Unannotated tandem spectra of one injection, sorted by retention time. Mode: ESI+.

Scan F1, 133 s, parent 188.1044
188.1045 ... 100; 144.0807 ... 14; 163.9357 ... 13; 164.9354 ... 12; 182.0834 ... 11; 114.0871 ... 9; 174.8992 ... 9; 141.9579 ... 8; 130.0874 ... 7; 165.9790 ... 7; 134.0223 ... 6; 153.0878 ... 6; 128.9451 ... 5; 138.0262 ... 5

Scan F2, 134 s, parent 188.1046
188.1068 ... 100; 169.1329 ... 9; 128.9465 ... 8; 168.9095 ... 8; 186.0011 ... 8; 145.9507 ... 8; 144.0815 ... 8; 146.0305 ... 7; 146.9617 ... 7; 166.0327 ... 7; 181.9513 ... 7; 168.9991 ... 7; 86.0968 ... 6; 119.9708 ... 5

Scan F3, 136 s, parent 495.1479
495.1473 ... 100; 479.2181 ... 14; 493.1945 ... 14; 230.1193 ... 13; 265.7986 ... 13; 193.1127 ... 12; 277.1043 ... 11; 308.1794 ... 11; 408.1796 ... 10; 296.1177 ... 10; 477.2117 ... 10; 479.0888 ... 10; 314.1423 ... 9; 151.0398 ... 9; 224.0704 ... 9; 290.1411 ... 9; 493.0349 ... 9; 147.0824 ... 9; 198.9369 ... 9; 283.0958 ... 9; 449.1532 ... 9; 467.0948 ... 9; 231.0666 ... 8; 166.0745 ... 8; 196.0254 ... 8; 165.0664 ... 8; 415.1926 ... 8; 485.1974 ... 8

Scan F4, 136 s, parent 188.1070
188.1065 ... 100; 181.9507 ... 17; 145.0214 ... 12; 89.9412 ... 11; 100.0607 ... 7; 118.9681 ... 7; 128.9508 ... 7; 177.0533 ... 6; 145.9236 ... 6; 160.0287 ... 6; 134.0715 ... 6; 172.0734 ... 6; 163.9387 ... 5; 105.9390 ... 5; 146.0836 ... 5

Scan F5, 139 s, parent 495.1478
495.1478 ... 100; 375.1983 ... 18; 233.0550 ... 12; 493.2314 ... 12; 219.0697 ... 12; 417.2224 ... 11; 416.9268 ... 9; 415.1528 ... 9; 146.0606 ... 8; 272.0208 ... 8; 284.1227 ... 8; 291.0037 ... 8; 339.0946 ... 8; 130.0826 ... 8; 244.0899 ... 8; 110.0677 ... 7; 150.0794 ... 7; 198.0898 ... 7; 423.1783 ... 7; 438.1569 ... 7; 149.0123 ... 7; 266.9574 ... 7; 351.1167 ... 7; 422.2437 ... 7; 451.0545 ... 7; 474.2022 ... 7; 449.6663 ... 6; 151.0340 ... 6

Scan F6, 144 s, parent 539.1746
539.1754 ... 100; 419.2241 ... 14; 99.0432 ... 11; 295.1038 ... 10; 308.9631 ... 8; 111.0441 ... 8; 537.2078 ... 8; 180.0823 ... 7; 201.0571 ... 7; 291.0545 ... 7; 519.1933 ... 7; 353.1278 ... 7; 199.0889 ... 7; 322.0869 ... 7; 467.9613 ... 7; 264.8635 ... 6; 517.2599 ... 6; 463.1718 ... 6; 325.1331 ... 6; 490.0230 ... 6; 145.0426 ... 6; 163.0419 ... 6; 172.0770 ... 6; 202.0950 ... 6; 220.0637 ... 6; 281.1340 ... 6; 180.1046 ... 6; 267.0232 ... 6

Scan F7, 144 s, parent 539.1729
539.1761 ... 100; 287.1526 ... 7; 537.1617 ... 7; 419.2217 ... 6; 328.0974 ... 6; 369.6653 ... 5; 315.1681 ... 5; 355.6837 ... 5; 265.1071 ... 4; 394.0004 ... 4; 502.1736 ... 4; 461.0158 ... 4; 139.0635 ... 4; 187.0888 ... 4; 507.2061 ... 4; 232.2764 ... 4; 251.0462 ... 4; 459.0244 ... 4; 343.0792 ... 4; 490.2621 ... 4; 320.1751 ... 4; 326.1266 ... 4; 308.0645 ... 4; 393.1679 ... 4; 519.2630 ... 4; 245.0672 ... 3; 423.0972 ... 3; 492.7479 ... 3

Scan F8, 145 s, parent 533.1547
437.2344 ... 100; 533.1561 ... 30; 438.2395 ... 22; 453.1866 ... 15; 451.2242 ... 12; 531.2012 ... 10; 277.0913 ... 9; 531.2575 ... 8; 187.1004 ... 6; 531.3141 ... 6; 208.7849 ... 6; 246.8122 ... 6; 487.2239 ... 6; 494.1121 ... 6; 319.6555 ... 6; 394.2798 ... 5; 178.8835 ... 5; 513.1050 ... 5; 248.0343 ... 5; 267.0551 ... 5; 465.9879 ... 5; 517.1219 ... 5; 212.0867 ... 5; 242.1156 ... 5; 84.0807 ... 5; 160.0768 ... 5; 305.1311 ... 5; 134.1799 ... 4

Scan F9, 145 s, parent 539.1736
539.1744 ... 100; 437.2296 ... 12; 419.2201 ... 10; 321.1248 ... 9; 192.1125 ... 7; 215.0711 ... 7; 522.2410 ... 7; 439.2319 ... 6; 459.2127 ... 6; 479.0671 ... 6; 438.2539 ... 6; 491.7394 ... 6; 536.2413 ... 6; 296.0870 ... 5; 415.9823 ... 5; 133.0861 ... 5; 295.0338 ... 5; 476.1715 ... 5; 257.2260 ... 5; 244.0564 ... 5; 387.1075 ... 5; 407.1620 ... 5; 502.5175 ... 5; 207.0323 ... 5; 112.0476 ... 4; 150.0735 ... 4; 419.0472 ... 4; 449.1943 ... 4

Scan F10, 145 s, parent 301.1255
301.1245 ... 100; 283.1666 ... 7; 285.1045 ... 6; 257.0752 ... 6; 266.0283 ... 6; 144.0970 ... 5; 151.0824 ... 5; 222.0985 ... 5; 267.0148 ... 5; 226.9798 ... 4; 257.1794 ... 4; 185.1231 ... 4; 203.1394 ... 4; 214.0780 ... 4; 121.0681 ... 4; 129.1039 ... 4; 238.1331 ... 4; 181.0508 ... 4; 189.1210 ... 4; 273.0863 ... 4; 226.0869 ... 4; 243.0658 ... 4; 282.0867 ... 4; 227.0689 ... 3; 237.1315 ... 3; 279.1641 ... 3; 281.1003 ... 3; 140.1082 ... 3

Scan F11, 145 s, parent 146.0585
146.0587 ... 100; 104.0082 ... 20; 110.9721 ... 10; 118.0664 ... 10; 128.0438 ... 9; 123.0401 ... 7; 130.0883 ... 7; 122.0166 ... 7; 128.9407 ... 7; 86.9627 ... 5

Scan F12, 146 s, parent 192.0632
146.0589 ... 100; 174.0532 ... 27; 192.0649 ... 19; 167.9748 ... 7; 135.0447 ... 6; 147.0628 ... 5; 149.0839 ... 4; 128.0470 ... 3; 127.1101 ... 3; 146.0223 ... 3; 175.0543 ... 3; 133.0675 ... 3; 149.1059 ... 3; 154.0473 ... 3; 173.0066 ... 3; 95.0823 ... 3; 118.0649 ... 3; 108.0438 ... 2; 132.0222 ... 2; 132.0389 ... 2

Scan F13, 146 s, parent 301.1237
301.1234 ... 100; 299.1658 ... 14; 299.1840 ... 14; 235.1554 ... 9; 155.1240 ... 8; 85.1001 ... 8; 169.0198 ... 8; 202.0209 ... 8; 257.1317 ... 8; 259.1325 ... 8; 299.2559 ... 8; 132.9998 ... 8; 157.1283 ... 7; 163.0373 ... 7; 203.0589 ... 7; 203.1384 ... 7; 256.1457 ... 7; 87.0416 ... 6; 169.0961 ... 6; 183.0741 ... 6; 121.0836 ... 6; 128.0623 ... 6; 123.1087 ... 6; 130.1611 ... 6; 145.0684 ... 6; 280.0401 ... 6; 282.1028 ... 6; 285.0880 ... 6

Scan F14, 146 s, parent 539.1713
539.1743 ... 100; 419.2248 ... 12; 133.0839 ... 11; 537.1619 ... 11; 523.2234 ... 10; 537.2026 ... 8; 439.2438 ... 7; 347.1383 ... 7; 328.9833 ... 7; 201.0089 ... 6; 308.1222 ... 6; 537.2733 ... 6; 393.0753 ... 6; 183.0798 ... 6; 141.0523 ... 6; 155.0141 ... 6; 191.1517 ... 6; 288.1487 ... 5; 441.6840 ... 5; 444.1780 ... 5; 221.0756 ... 5; 394.8694 ... 5; 519.2256 ... 5; 280.0989 ... 5; 342.1035 ... 5; 437.2634 ... 5; 536.2814 ... 5; 141.0695 ... 5

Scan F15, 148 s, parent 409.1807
407.1883 ... 100; 409.1828 ... 78; 363.1625 ... 5; 231.0817 ... 4; 275.1053 ... 3; 130.0510 ... 2; 327.9916 ... 2; 253.0756 ... 2; 262.1145 ... 2; 363.0141 ... 2; 365.7116 ... 2; 391.2091 ... 2; 407.2571 ... 2; 150.0566 ... 2; 199.1096 ... 2; 373.1296 ... 2; 374.2127 ... 2; 229.1076 ... 2; 276.1257 ... 2; 400.0886 ... 2

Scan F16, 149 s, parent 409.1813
407.1875 ... 100; 409.1806 ... 58; 349.1801 ... 6; 222.1030 ... 2

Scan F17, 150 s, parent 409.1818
407.1884 ... 100; 349.1826 ... 12; 409.1861 ... 11; 350.1852 ... 3

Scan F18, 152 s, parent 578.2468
481.2628 ... 100; 482.2616 ... 30; 233.0709 ... 13; 497.2288 ... 11; 339.2343 ... 7; 576.2364 ... 6; 189.0400 ... 6; 415.1307 ... 6; 277.1003 ... 5; 280.0960 ... 5; 344.0807 ... 5; 548.1631 ... 5; 320.1101 ... 5; 126.0277 ... 4; 155.0750 ... 4; 483.2588 ... 4; 299.0680 ... 4; 279.1034 ... 4; 359.1675 ... 4; 368.1971 ... 4; 192.0321 ... 4; 259.0614 ... 4; 329.0040 ... 4; 525.2132 ... 4; 553.2489 ... 4; 124.1061 ... 4; 209.0744 ... 4; 297.1208 ... 4

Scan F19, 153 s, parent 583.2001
583.2016 ... 100; 580.1915 ... 19; 483.2670 ... 14; 229.0921 ... 11; 271.0815 ... 10; 558.0292 ... 10; 145.0455 ... 10; 541.1038 ... 10; 200.1167 ... 10; 470.1227 ... 10; 162.0530 ... 10; 187.0959 ... 10; 279.1029 ... 10; 464.2501 ... 10; 563.2375 ... 10; 463.2492 ... 9; 284.1176 ... 9; 295.1339 ... 9; 321.9653 ... 8; 271.0327 ... 8; 171.1059 ... 8; 302.0825 ... 8; 441.2079 ... 8; 486.1331 ... 8; 81.0333 ... 8; 136.0601 ... 8; 173.0830 ... 8; 355.0335 ... 8

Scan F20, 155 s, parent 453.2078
451.2161 ... 100; 453.2102 ... 62; 89.0582 ... 2; 271.1045 ... 2; 281.1217 ... 2

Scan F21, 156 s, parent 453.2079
451.2127 ... 100; 453.2098 ... 67; 393.2072 ... 4; 451.1132 ... 3; 227.1008 ... 2

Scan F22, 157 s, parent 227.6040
205.0914 ... 100; 161.0649 ... 56; 183.0794 ... 51; 207.0530 ... 50; 163.0267 ... 50; 189.0433 ... 37; 145.0169 ... 34; 139.0511 ... 15; 121.1006 ... 15; 184.0752 ... 12; 133.0523 ... 10; 181.0400 ... 10; 138.0477 ... 10; 141.0002 ... 9; 92.0573 ... 8; 118.9374 ... 8; 135.1191 ... 8; 165.1197 ... 8; 205.0394 ... 8; 129.0500 ... 7; 163.0913 ... 7; 126.0432 ... 7; 161.0111 ... 7; 124.9910 ... 6; 148.0455 ... 6; 180.1022 ... 6; 186.9534 ... 6; 154.9951 ... 6

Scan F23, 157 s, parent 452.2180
452.2162 ... 100; 393.2083 ... 45; 394.2094 ... 9; 242.0861 ... 2; 178.1000 ... 2

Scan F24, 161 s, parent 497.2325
497.2379 ... 100; 495.2409 ... 85; 373.1079 ... 5; 451.2173 ... 4; 265.0953 ... 3; 348.1230 ... 3; 254.1143 ... 2; 495.3396 ... 2; 465.8002 ... 2; 99.0485 ... 2; 495.1720 ... 2; 425.1733 ... 2; 112.1098 ... 2; 211.0693 ... 2; 217.1102 ... 2; 249.1136 ... 2; 299.0815 ... 2; 349.1804 ... 2; 423.0793 ... 2; 86.0927 ... 2; 304.0511 ... 2; 363.1534 ... 2; 416.1362 ... 2; 421.1233 ... 2

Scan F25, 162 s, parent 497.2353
495.2411 ... 100; 497.2368 ... 78; 124.0363 ... 4; 495.1793 ... 4; 275.1090 ... 2; 155.0716 ... 2; 261.1341 ... 2; 251.1202 ... 2; 265.1055 ... 2

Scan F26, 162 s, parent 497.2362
495.2404 ... 100; 497.2384 ... 29; 437.2399 ... 9; 438.2387 ... 4

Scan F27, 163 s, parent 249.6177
227.1025 ... 100; 205.0905 ... 43; 233.0692 ... 30; 183.0780 ... 27; 207.0533 ... 25; 189.0418 ... 21; 145.0188 ... 16; 163.0244 ... 13; 174.0754 ... 11; 161.0599 ... 10; 139.0535 ... 9; 100.9891 ... 9; 89.0586 ... 7; 181.0372 ... 7; 124.9888 ... 7; 218.1003 ... 7; 167.0433 ... 6; 214.0660 ... 6; 185.0407 ... 5; 84.9911 ... 5; 234.0390 ... 5; 180.9854 ... 5; 150.0366 ... 5; 229.0155 ... 5; 176.1455 ... 5; 126.0411 ... 4; 215.0598 ... 4; 175.1147 ... 4

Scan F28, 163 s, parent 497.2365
495.2405 ... 100; 497.2408 ... 11; 437.2343 ... 9

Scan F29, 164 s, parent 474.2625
459.2815 ... 100; 89.0587 ... 42; 133.0849 ... 40; 177.1111 ... 22; 460.2845 ... 12; 103.0375 ... 12; 221.1369 ... 10; 131.0692 ... 4; 309.1887 ... 3; 459.1944 ... 3; 134.0864 ... 3; 265.1634 ... 3; 371.2237 ... 2; 353.2182 ... 2; 87.0443 ... 2; 195.1223 ... 2

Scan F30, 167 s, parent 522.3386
503.3056 ... 100; 520.3325 ... 94; 133.0848 ... 48; 89.0589 ... 46; 504.3096 ... 22; 177.1108 ... 20; 221.1372 ... 7; 522.3405 ... 6; 505.3096 ... 5; 265.1637 ... 4; 309.1910 ... 4; 87.0437 ... 4; 459.2822 ... 4; 134.0878 ... 3; 353.2176 ... 2

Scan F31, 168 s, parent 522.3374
503.3058 ... 100; 520.3326 ... 89; 133.0849 ... 50; 89.0588 ... 49; 504.3101 ... 20; 177.1113 ... 17; 221.1371 ... 7; 87.0429 ... 4; 522.3383 ... 4; 505.3136 ... 4; 265.1648 ... 4; 459.2795 ... 3; 309.1909 ... 3; 131.0691 ... 2; 134.0877 ... 2

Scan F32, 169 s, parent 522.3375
503.3056 ... 100; 520.3330 ... 89; 133.0847 ... 49; 89.0588 ... 44; 504.3102 ... 23; 177.1108 ... 20; 221.1344 ... 7; 505.3120 ... 5; 522.3362 ... 4; 87.0436 ... 4; 309.1889 ... 3; 265.1618 ... 3; 131.0693 ... 2; 90.0617 ... 2

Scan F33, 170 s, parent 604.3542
604.3578 ... 100; 587.3231 ... 90; 589.3140 ... 27; 155.0673 ... 23; 588.3317 ... 23; 90.0614 ... 21; 133.0846 ... 20; 87.0416 ... 20; 586.7385 ... 19; 602.2424 ... 17; 89.0596 ... 16; 507.9244 ... 16; 99.0439 ... 16; 528.2299 ... 15; 123.0467 ... 14; 169.0252 ... 13; 131.0714 ... 13; 367.2069 ... 12; 584.2050 ... 12; 586.6008 ... 12; 483.1478 ... 12; 242.0280 ... 12; 285.1327 ... 12; 309.0584 ... 11; 456.9545 ... 11; 493.1498 ... 11; 97.0664 ... 11; 174.0845 ... 11

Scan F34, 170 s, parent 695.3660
695.3640 ... 100; 222.1097 ... 52; 351.1884 ... 18; 123.0414 ... 17; 438.1615 ... 15; 358.1726 ... 14; 441.0994 ... 14; 613.3215 ... 14; 415.7751 ... 14; 291.2010 ... 13; 238.1406 ... 12; 314.1269 ... 12; 610.2093 ... 12; 138.0887 ... 11; 448.1967 ... 11; 109.1026 ... 11; 647.6865 ... 11; 555.2468 ... 11; 651.1906 ... 11; 136.0617 ... 10; 457.2365 ... 10; 504.3838 ... 10; 353.0979 ... 10; 492.5710 ... 10; 143.0025 ... 10; 306.1277 ... 10; 345.0099 ... 10; 375.1309 ... 10

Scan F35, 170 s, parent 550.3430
547.3302 ... 100; 550.3464 ... 91; 89.0584 ... 75; 548.3401 ... 73; 548.3120 ... 68; 133.0858 ... 51; 531.2641 ... 42; 175.1001 ... 37; 191.0902 ... 34; 415.0472 ... 29; 427.2516 ... 28; 432.8330 ... 26; 87.0427 ... 25; 131.0774 ... 25; 547.2640 ... 24; 103.0390 ... 22; 130.0517 ... 21; 271.0739 ... 21; 471.2726 ... 20; 265.1663 ... 19; 283.0498 ... 19; 316.1269 ... 19; 462.1909 ... 19; 235.1138 ... 19; 465.0877 ... 18; 548.2386 ... 18; 154.0631 ... 18; 436.1120 ... 18

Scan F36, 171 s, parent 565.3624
547.3318 ... 100; 89.0591 ... 48; 133.0847 ... 45; 565.3613 ... 45; 548.3347 ... 31; 177.1103 ... 20; 221.1361 ... 4; 503.3041 ... 4; 549.3360 ... 4; 87.0442 ... 3; 90.0617 ... 3; 134.0867 ... 3; 131.0686 ... 3; 547.2572 ... 3; 175.0950 ... 3; 265.1613 ... 3; 309.1847 ... 2

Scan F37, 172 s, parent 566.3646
564.3590 ... 100; 547.3325 ... 64; 133.0850 ... 27; 89.0590 ... 25; 548.3352 ... 16; 177.1107 ... 13; 566.3660 ... 5; 549.3377 ... 4; 221.1371 ... 4; 265.1659 ... 3; 134.0888 ... 2; 87.0431 ... 2

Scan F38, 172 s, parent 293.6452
271.1297 ... 100; 277.0953 ... 50; 251.0793 ... 40; 207.0534 ... 33; 189.0422 ... 31; 233.0679 ... 30; 196.0852 ... 30; 145.0177 ... 29; 163.0283 ... 23; 249.1180 ... 16; 205.0905 ... 13; 218.0959 ... 13; 183.0753 ... 10; 234.0685 ... 10; 166.0878 ... 8; 262.1253 ... 8; 272.1351 ... 8; 181.0355 ... 7; 116.0735 ... 7; 229.1008 ... 7; 215.0650 ... 7; 89.0599 ... 6; 85.9781 ... 6; 139.0560 ... 6; 133.0824 ... 6; 227.1001 ... 6; 161.0421 ... 5; 125.0789 ... 5

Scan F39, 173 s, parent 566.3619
564.3586 ... 100; 547.3324 ... 69; 89.0591 ... 34; 133.0851 ... 33; 548.3350 ... 16; 177.1115 ... 13; 566.3627 ... 7; 549.3364 ... 4; 221.1363 ... 4; 87.0434 ... 3; 265.1659 ... 3; 309.1925 ... 2; 131.0692 ... 2

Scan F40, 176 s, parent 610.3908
608.3854 ... 100; 591.3582 ... 43; 133.0847 ... 30; 89.0589 ... 29; 592.3607 ... 13; 177.1105 ... 12; 610.3919 ... 7; 87.0434 ... 3; 131.0699 ... 2; 593.3633 ... 2; 221.1357 ... 2; 265.1632 ... 2

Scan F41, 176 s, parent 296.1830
133.0851 ... 100; 89.0581 ... 84; 177.1071 ... 44; 80.0549 ... 32; 102.0661 ... 31; 124.0821 ... 31; 155.0991 ... 25; 209.0754 ... 14; 134.0961 ... 13; 221.1353 ... 13; 294.1681 ... 11; 293.1808 ... 9; 107.0718 ... 9; 81.0301 ... 8; 87.0458 ... 8; 120.0759 ... 8; 251.1589 ... 8; 296.1816 ... 8; 166.1423 ... 8; 131.0692 ... 8; 199.1203 ... 8; 116.0668 ... 7; 131.0873 ... 7; 218.1138 ... 7; 151.0984 ... 6; 164.1017 ... 6; 262.2859 ... 6; 211.0248 ... 6

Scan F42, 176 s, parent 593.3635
591.3588 ... 100; 133.0845 ... 78; 89.0590 ... 63; 177.1107 ... 42; 221.1378 ... 15; 265.1637 ... 11; 593.3638 ... 7; 87.0427 ... 6; 134.0886 ... 6; 309.1904 ... 6; 178.1139 ... 5; 175.0946 ... 5; 353.2155 ... 4; 397.2454 ... 4; 131.0690 ... 4; 503.3033 ... 4; 547.3349 ... 4; 90.0617 ... 3; 283.1744 ... 3; 441.2676 ... 3; 219.1209 ... 3; 327.2001 ... 2; 459.2756 ... 2; 239.1464 ... 2; 371.2251 ... 2

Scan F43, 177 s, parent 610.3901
608.3860 ... 100; 591.3583 ... 46; 133.0848 ... 30; 89.0588 ... 27; 592.3641 ... 12; 177.1112 ... 12; 610.3926 ... 7; 221.1365 ... 4; 87.0425 ... 3; 593.3665 ... 3; 175.0953 ... 2

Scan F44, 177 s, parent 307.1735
144.0753 ... 100; 133.0849 ... 85; 89.0614 ... 61; 166.0907 ... 58; 177.1106 ... 55; 182.0729 ... 26; 191.0763 ... 24; 296.6816 ... 22; 263.0953 ... 22; 242.0554 ... 21; 289.0729 ... 20; 260.1609 ... 19; 175.0999 ... 17; 204.1107 ... 17; 134.9785 ... 17; 200.1087 ... 17; 227.0989 ... 17; 81.0322 ... 16; 176.0486 ... 15; 277.0873 ... 15; 123.0416 ... 15; 181.0759 ... 15; 187.0726 ... 15; 149.0418 ... 14; 157.1038 ... 14; 194.0671 ... 14; 237.0754 ... 14; 265.0180 ... 14

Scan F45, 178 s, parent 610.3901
608.3850 ... 100; 591.3599 ... 49; 89.0587 ... 31; 133.0844 ... 30; 592.3621 ... 14; 177.1105 ... 12; 610.3877 ... 8; 221.1376 ... 4; 134.0893 ... 4; 593.3691 ... 3; 87.0433 ... 3; 265.1623 ... 2

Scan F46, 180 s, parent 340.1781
340.1783 ... 100; 338.1721 ... 9; 89.0589 ... 9; 144.0820 ... 3; 321.1284 ... 2; 133.0874 ... 2; 338.2163 ... 2; 279.1160 ... 1; 323.1527 ... 1; 277.0897 ... 1; 240.1176 ... 1; 245.1315 ... 1; 325.0436 ... 1; 129.0539 ... 1; 161.1075 ... 1; 315.2118 ... 1; 202.1222 ... 1; 294.0691 ... 1; 111.0339 ... 1; 113.0417 ... 1; 293.2605 ... 1; 316.1556 ... 1; 332.0702 ... 1; 333.9803 ... 1; 90.0604 ... 1; 315.1815 ... 1

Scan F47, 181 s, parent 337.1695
337.1701 ... 100; 89.0588 ... 15; 133.0846 ... 13; 315.1556 ... 9; 277.0916 ... 7; 177.1074 ... 7; 188.1018 ... 7; 233.0685 ... 6; 189.0425 ... 6; 218.0974 ... 6; 207.0546 ... 6; 240.1109 ... 5; 329.1848 ... 5; 210.1152 ... 5; 144.0754 ... 5; 166.0870 ... 4; 293.1406 ... 4; 321.1248 ... 4; 221.1396 ... 4; 145.0152 ... 4; 251.0791 ... 4; 278.0965 ... 3; 315.6659 ... 3; 139.0516 ... 3; 227.1002 ... 3; 196.0837 ... 3; 174.0722 ... 3; 243.1494 ... 2

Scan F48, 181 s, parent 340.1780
340.1786 ... 100; 89.0595 ... 7; 338.1709 ... 6; 188.1043 ... 3; 337.1706 ... 2; 338.6714 ... 2; 177.1161 ... 2; 304.1162 ... 2; 161.0628 ... 1; 198.0783 ... 1; 313.1786 ... 1; 282.0551 ... 1; 133.0847 ... 1; 166.0880 ... 1; 214.1015 ... 1; 337.6690 ... 1; 144.0749 ... 1; 234.1157 ... 1; 173.0605 ... 1; 193.0363 ... 1; 277.0822 ... 1; 241.1379 ... 1; 170.0598 ... 1; 183.0907 ... 1; 254.1582 ... 1; 90.0654 ... 1; 145.0972 ... 1; 171.1390 ... 1

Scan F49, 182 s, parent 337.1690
337.1688 ... 100; 89.0582 ... 18; 315.1522 ... 11; 133.0845 ... 10; 166.0880 ... 10; 277.0944 ... 7; 233.0670 ... 7; 218.0965 ... 6; 251.0776 ... 6; 189.0439 ... 6; 177.1107 ... 6; 210.1149 ... 5; 145.0157 ... 5; 188.1016 ... 5; 183.0773 ... 4; 315.6595 ... 4; 163.0279 ... 4; 221.1357 ... 4; 144.0720 ... 4; 293.1429 ... 4; 161.0646 ... 4; 207.0517 ... 3; 321.1168 ... 3; 262.1325 ... 2; 173.0720 ... 2; 318.6920 ... 2; 146.0732 ... 2; 284.1405 ... 2

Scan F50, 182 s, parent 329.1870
89.0608 ... 100; 166.0891 ... 88; 177.1108 ... 70; 133.0863 ... 48; 188.1002 ... 33; 210.1144 ... 32; 90.0616 ... 30; 144.0748 ... 27; 178.1157 ... 25; 299.1406 ... 23; 288.9334 ... 22; 144.0553 ... 22; 267.1037 ... 21; 235.1236 ... 20; 109.0746 ... 19; 143.8490 ... 19; 165.0711 ... 19; 309.1427 ... 19; 243.1685 ... 18; 281.0652 ... 16; 126.0884 ... 16; 102.0682 ... 15; 181.0650 ... 15; 217.1028 ... 15; 245.1645 ... 15; 288.8793 ... 15; 182.0731 ... 14; 223.0939 ... 14

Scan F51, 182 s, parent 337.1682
337.1679 ... 100; 89.0595 ... 18; 329.1828 ... 10; 233.0707 ... 9; 133.0843 ... 8; 144.0779 ... 8; 188.0982 ... 7; 315.1566 ... 6; 277.0945 ... 6; 166.0880 ... 5; 232.1270 ... 4; 240.1074 ... 4; 145.0159 ... 3; 279.1317 ... 3; 228.0138 ... 3; 225.0686 ... 3; 226.1053 ... 3; 86.0934 ... 3; 133.0642 ... 3; 131.0501 ... 3; 151.0660 ... 2; 221.1420 ... 2; 321.1287 ... 2; 260.0946 ... 2; 155.0931 ... 2; 163.0691 ... 2; 249.1108 ... 2; 329.6923 ... 2

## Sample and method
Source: Homo sapiens
Mass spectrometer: maXis impact HD
Sample: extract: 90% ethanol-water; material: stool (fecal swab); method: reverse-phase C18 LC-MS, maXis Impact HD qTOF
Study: American Gut Phase 1 - Metabolomics
